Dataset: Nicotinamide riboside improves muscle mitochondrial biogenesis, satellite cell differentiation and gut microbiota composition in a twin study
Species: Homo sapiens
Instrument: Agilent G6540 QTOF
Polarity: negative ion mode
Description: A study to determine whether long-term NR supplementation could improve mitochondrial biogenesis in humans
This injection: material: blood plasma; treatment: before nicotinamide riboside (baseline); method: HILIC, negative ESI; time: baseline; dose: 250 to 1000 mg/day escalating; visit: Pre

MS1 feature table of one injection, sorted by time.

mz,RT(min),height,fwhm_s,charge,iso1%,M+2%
320.996,12.08,1.7e3,6,-,-,-
234.985,12.08,1.5e3,16,-,-,-
188.998,12.08,1.1e3,5,-,-,-
1123.007,12.09,1.2e3,48,-,-,-
1065.004,12.10,1.2e3,15,-,-,-
328.995,12.11,1.6e3,3,-,-,-
236.996,12.11,1.3e3,7,-,-,-
1181.012,12.13,1.1e3,10,-,-,-
909.004,12.16,1.6e3,15,-,-,-
886.996,12.16,1.4e3,4,-,-,-
1125.009,12.16,1.3e3,89,-,-,-
208.985,12.17,1.3e3,3,-,-,-
558.998,12.18,1.8e3,4,-,-,-
260.996,12.18,1.8e3,9,-,-,-
732.994,12.18,1.8e3,4,-,-,-
1011.006,12.18,1.5e3,89,-,-,-
1167.008,12.19,1.1e3,28,-,-,-
282.995,12.20,1.7e3,4,-,-,-
255.233,12.22,1.1e3,2,-,-,-
330.993,12.23,1.8e3,8,-,-,-
252.987,12.23,1.5e3,10,-,-,-
224.997,12.23,1.5e3,12,-,-,-
1183.015,12.23,1.1e3,12,-,-,-
1047.007,12.24,1.3e3,21,-,-,-
288.998,12.25,1.6e3,11,-,-,-
1193.012,12.26,1.1e3,23,-,-,-
1055.007,12.28,1.4e3,94,-,-,-
260.994,12.28,1.2e3,9,-,-,-
986.999,12.31,1.2e3,7,-,-,-
1133.019,12.31,1.1e3,7,-,-,-
1010.996,12.32,1.2e3,7,-,-,-
1099.013,12.33,1.3e3,5,-,-,-
1121.007,12.33,1.2e3,18,-,-,-
1177.011,12.33,1.1e3,21,-,-,-
284.992,12.34,1.5e3,9,-,-,-
199.001,12.37,1.1e3,4,-,-,-
732.992,12.38,1.7e3,4,-,-,-
1047.010,12.38,1.1e3,8,-,-,-
208.985,12.40,1.2e3,11,-,-,-
